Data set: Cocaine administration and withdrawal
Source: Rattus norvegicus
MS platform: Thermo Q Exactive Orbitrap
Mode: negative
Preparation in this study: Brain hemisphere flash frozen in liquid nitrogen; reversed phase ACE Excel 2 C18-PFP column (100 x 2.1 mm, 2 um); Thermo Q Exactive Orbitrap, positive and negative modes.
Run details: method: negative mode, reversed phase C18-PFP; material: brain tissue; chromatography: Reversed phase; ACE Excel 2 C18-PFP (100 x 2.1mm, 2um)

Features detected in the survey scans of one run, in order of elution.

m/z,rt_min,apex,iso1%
980.5,1.40,2.1e5,28
557.0,1.40,2.0e5,21
318.0,1.40,1.1e5,17
521.9,1.42,1.8e5,23
260.2,1.42,8.1e4,12
194.1,1.42,3.9e4,16
438.0,1.43,4.4e4,-
243.0,1.43,9.8e5,12
111.0,1.43,5.7e5,-
486.9,1.43,5.6e5,23
587.9,1.43,2.0e5,22
344.0,1.43,1.3e5,12
393.1,1.43,1.3e5,15
377.0,1.43,6.7e4,23
386.2,1.43,4.1e4,22
133.0,1.44,7.4e5,8
374.0,1.44,8.5e4,16
329.1,1.44,5.4e4,13
130.0,1.45,1.2e6,7
179.0,1.45,9.0e4,10
553.9,1.45,6.3e4,32
422.9,1.45,5.8e4,38
310.0,1.45,8.9e4,15
461.9,1.45,7.6e4,24
218.1,1.46,1.9e6,10
437.0,1.46,5.1e5,18
528.9,1.46,4.2e4,32
232.1,1.47,5.9e4,11
204.0,1.48,1.0e5,13
501.2,1.48,5.1e4,17
384.1,1.49,6.3e4,22
247.0,1.50,7.4e4,10
443.2,1.51,2.2e5,25
324.1,1.52,4.0e4,-
314.1,1.53,8.2e4,19
216.0,1.53,5.3e4,10
405.1,1.55,2.2e5,18
673.1,1.56,1.4e5,29
135.0,1.57,5.4e4,6
267.1,1.57,2.0e6,13
535.0,1.57,3.1e5,25
802.8,1.57,2.4e5,30
275.1,1.57,1.3e5,9
429.2,1.58,4.7e4,26
697.0,1.58,4.1e4,47
283.1,1.59,1.8e5,15
429.1,1.59,5.3e4,23
380.2,1.60,1.1e5,25
282.1,1.61,7.6e5,-
412.1,1.61,9.7e4,19
565.0,1.62,7.6e4,29
203.1,1.62,6.7e4,11
848.0,1.62,5.7e4,59
344.0,1.66,5.9e4,20
274.1,1.68,1.2e5,16
210.0,1.68,9.7e4,14
192.0,1.68,4.0e4,19
157.1,1.68,3.8e4,-
176.1,1.70,5.3e4,16
314.1,1.71,8.9e4,22
369.1,1.72,2.0e5,16
410.2,1.75,8.0e4,21
416.1,1.77,8.8e4,22
279.1,1.77,6.1e4,23
426.1,1.78,5.0e4,23
208.1,1.78,4.9e4,11
257.1,1.79,4.3e4,-
252.1,1.79,4.2e4,19
369.2,1.81,2.3e5,21
661.9,1.81,4.4e4,37
585.0,1.82,8.2e5,20
292.1,1.82,6.9e5,13
207.1,1.82,1.0e5,-
202.1,1.82,7.6e4,11
584.4,1.82,9.2e4,-
281.1,1.82,7.2e4,15
607.2,1.82,4.2e4,28
233.0,1.85,3.1e5,10
243.1,1.85,5.6e4,14
296.1,1.86,1.4e5,16
364.2,1.86,1.1e5,17
411.1,1.89,7.1e4,19
453.2,1.90,4.4e4,30
220.1,1.92,1.2e5,13
249.1,1.92,9.7e4,17
172.1,1.93,9.2e5,11
171.3,1.93,8.8e4,-
188.1,1.94,3.6e5,9
549.1,1.94,6.5e4,31
369.1,1.95,4.7e4,26
164.0,1.96,1.8e6,10
274.0,1.96,2.6e5,13
328.8,1.96,6.2e4,16
683.0,1.96,5.5e4,62
516.3,1.96,4.1e4,39
434.1,1.97,7.5e4,19
217.0,1.97,9.6e4,-
358.1,1.97,4.4e4,22
266.0,1.99,4.7e4,24
304.1,2.00,4.6e4,17
